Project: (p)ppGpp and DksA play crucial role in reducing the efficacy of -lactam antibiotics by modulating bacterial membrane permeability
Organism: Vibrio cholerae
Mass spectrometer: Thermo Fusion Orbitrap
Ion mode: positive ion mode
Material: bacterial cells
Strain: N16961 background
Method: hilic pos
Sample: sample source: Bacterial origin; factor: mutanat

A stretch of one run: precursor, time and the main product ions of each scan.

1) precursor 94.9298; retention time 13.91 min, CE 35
68.036(84) | 73.651(100)

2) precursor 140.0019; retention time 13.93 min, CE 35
56.055(33) | 69.034(100) | 70.909(34) | 113.035(35)

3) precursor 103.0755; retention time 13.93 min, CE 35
67.348(42) | 82.825(42) | 86.097(100) | 87.223(40) | 96.389(48)

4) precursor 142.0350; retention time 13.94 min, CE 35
50.009(69) | 55.814(100) | 65.949(84) | 70.831(76)

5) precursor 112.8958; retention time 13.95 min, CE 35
51.845(64) | 52.497(71) | 56.360(78) | 57.355(72) | 62.495(74) | 75.195(77) | 76.905(77) | 112.896(100)

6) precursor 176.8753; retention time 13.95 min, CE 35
100.118(22) | 124.104(22) | 125.068(22) | 176.876(100)

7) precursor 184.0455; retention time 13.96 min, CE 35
66.080(15) | 68.956(14) | 74.874(16) | 90.100(20) | 101.009(48) | 119.019(100) | 158.091(17)

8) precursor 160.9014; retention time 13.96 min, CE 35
53.247(80) | 62.671(100) | 65.064(82) | 70.340(82) | 84.419(78) | 107.242(83) | 119.214(90) | 153.207(84) | 160.902(91)

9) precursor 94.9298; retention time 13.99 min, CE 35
54.727(78) | 69.055(80) | 74.152(84) | 83.746(100)

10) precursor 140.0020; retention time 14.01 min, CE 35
69.034(100) | 114.994(33) | 121.921(42)

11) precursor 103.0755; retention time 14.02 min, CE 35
53.055(49) | 80.929(43) | 84.336(45) | 84.657(47) | 86.097(100)

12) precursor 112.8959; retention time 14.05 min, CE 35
86.746(99) | 100.642(100) | 100.890(93)

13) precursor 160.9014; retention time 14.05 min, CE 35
50.953(68) | 58.999(79) | 61.068(69) | 154.104(74) | 156.937(77) | 160.902(100)

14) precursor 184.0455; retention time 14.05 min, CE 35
63.899(16) | 69.988(14) | 78.955(17) | 101.008(30) | 119.019(100) | 131.129(18) | 150.892(16) | 161.047(28)

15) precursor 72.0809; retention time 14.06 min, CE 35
65.554(15) | 72.081(100)

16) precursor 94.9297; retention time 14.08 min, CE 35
50.197(84) | 55.325(85) | 55.670(77) | 59.877(87) | 62.732(90) | 68.059(83) | 71.737(86) | 78.227(96) | 80.143(88) | 80.795(94) | 82.957(98) | 85.344(89) | 91.207(100)

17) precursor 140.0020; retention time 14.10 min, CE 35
69.034(100) | 69.037(24) | 98.992(24)

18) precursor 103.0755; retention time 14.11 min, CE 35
66.904(33) | 81.961(35) | 86.097(100) | 89.043(33)

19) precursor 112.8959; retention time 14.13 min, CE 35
53.631(94) | 58.310(100) | 60.473(89) | 61.528(97) | 64.647(88) | 73.572(93) | 74.422(86) | 79.125(90) | 90.004(91) | 101.762(85)

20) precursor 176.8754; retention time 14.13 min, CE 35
92.897(19) | 103.980(17) | 140.889(20) | 176.876(100)

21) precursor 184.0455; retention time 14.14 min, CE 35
60.004(23) | 99.894(21) | 101.009(50) | 119.019(100) | 120.020(40)

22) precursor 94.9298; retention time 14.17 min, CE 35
62.398(89) | 67.989(100) | 70.540(100) | 70.983(97) | 85.474(91)

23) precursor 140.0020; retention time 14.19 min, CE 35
56.965(32) | 65.520(29) | 69.034(100) | 74.707(32)

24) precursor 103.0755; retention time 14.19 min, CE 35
51.313(54) | 54.442(53) | 55.576(52) | 59.613(56) | 86.097(100) | 99.500(55)

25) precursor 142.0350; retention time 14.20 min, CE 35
51.153(78) | 54.403(84) | 80.017(85) | 89.024(97) | 109.457(100) | 112.477(99)

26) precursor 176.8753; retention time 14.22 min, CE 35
55.089(17) | 68.111(16) | 77.915(16) | 97.326(15) | 126.822(17) | 133.863(15) | 176.876(100)

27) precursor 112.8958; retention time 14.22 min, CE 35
62.700(93) | 67.592(83) | 68.584(84) | 71.658(79) | 77.345(92) | 98.273(74) | 102.300(95) | 105.425(100)

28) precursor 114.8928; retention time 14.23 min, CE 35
55.055(30) | 69.070(59) | 79.055(100) | 96.081(39)

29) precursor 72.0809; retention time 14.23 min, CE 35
52.158(18) | 52.827(16) | 54.134(16) | 55.535(17) | 57.585(19) | 60.061(18) | 72.081(100)

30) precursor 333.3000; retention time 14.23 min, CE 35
59.049(71) | 85.101(97) | 117.952(74) | 149.977(88) | 149.991(89) | 149.998(100) | 150.005(91) | 193.912(100) | 226.277(71) | 303.714(76) | 309.721(81)

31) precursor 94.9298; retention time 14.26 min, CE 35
51.805(85) | 57.633(86) | 60.773(100) | 62.686(94)

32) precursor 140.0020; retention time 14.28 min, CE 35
69.034(100) | 105.903(29) | 121.031(29) | 130.989(33)

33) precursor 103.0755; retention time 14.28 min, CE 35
55.873(43) | 66.927(37) | 71.749(39) | 73.735(46) | 83.161(40) | 84.238(48) | 85.854(39) | 86.097(100) | 90.410(38)

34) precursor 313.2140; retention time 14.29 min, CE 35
94.931(48) | 96.928(61) | 120.082(51) | 142.897(52) | 176.876(100) | 177.892(57) | 177.924(60) | 287.900(59)

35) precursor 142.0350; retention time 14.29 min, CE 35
61.397(82) | 62.712(81) | 76.200(80) | 81.255(76) | 82.489(75) | 83.914(92) | 98.617(100)

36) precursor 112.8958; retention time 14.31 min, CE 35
58.083(100) | 58.917(85) | 60.034(74) | 65.014(96) | 94.910(95)

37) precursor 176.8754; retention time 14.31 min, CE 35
53.176(14) | 54.651(16) | 62.705(16) | 66.775(13) | 67.748(14) | 83.347(16) | 99.403(16) | 109.890(15) | 112.803(15) | 124.545(15) | 137.348(18) | 151.576(17) | 159.734(15) | 176.876(100)

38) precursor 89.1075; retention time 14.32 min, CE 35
53.085(5) | 69.721(5) | 72.081(100) | 78.318(6) | 84.337(6)

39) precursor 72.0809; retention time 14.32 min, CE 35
51.364(19) | 56.157(20) | 72.081(100)

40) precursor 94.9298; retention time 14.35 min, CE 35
51.127(94) | 65.375(93) | 73.846(96) | 80.176(87) | 89.928(100)

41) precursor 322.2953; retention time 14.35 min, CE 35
55.890(35) | 85.101(43) | 89.060(100) | 108.089(44) | 112.896(76) | 114.894(61) | 146.177(36) | 149.974(44) | 149.995(51) | 160.901(82) | 209.112(44) | 209.248(38)

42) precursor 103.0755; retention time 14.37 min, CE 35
53.694(57) | 55.344(74) | 61.112(70) | 61.603(63) | 65.498(65) | 67.553(64) | 68.036(74) | 86.097(100)

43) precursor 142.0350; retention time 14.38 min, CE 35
52.566(82) | 55.297(85) | 57.363(96) | 57.628(90) | 63.048(89) | 66.953(100) | 97.797(92) | 106.145(91) | 127.529(84)

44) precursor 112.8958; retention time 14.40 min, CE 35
63.969(78) | 82.872(84) | 102.951(100)

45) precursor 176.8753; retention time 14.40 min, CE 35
51.261(23) | 68.302(20) | 77.143(20) | 89.610(26) | 96.446(24) | 163.990(24) | 166.919(21) | 176.875(100)

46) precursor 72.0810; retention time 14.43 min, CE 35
50.223(19) | 60.761(21) | 72.081(100)

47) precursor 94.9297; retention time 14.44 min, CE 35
51.299(81) | 77.540(100) | 81.928(73) | 94.930(82)

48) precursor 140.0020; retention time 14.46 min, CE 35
61.249(21) | 62.682(27) | 69.034(100) | 84.577(23) | 116.825(22) | 127.012(23) | 130.213(21)

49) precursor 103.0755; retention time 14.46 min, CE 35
53.842(54) | 57.136(80) | 65.563(58) | 72.638(67) | 72.881(62) | 86.097(100) | 86.631(67) | 89.573(65) | 93.957(56)

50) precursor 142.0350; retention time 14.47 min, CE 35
57.928(85) | 84.320(80) | 123.382(100) | 123.862(91)

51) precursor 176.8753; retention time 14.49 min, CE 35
55.676(23) | 63.840(21) | 65.112(23) | 65.140(22) | 83.124(20) | 106.454(23) | 122.665(22) | 147.252(22) | 168.010(22) | 173.547(34) | 176.876(100)
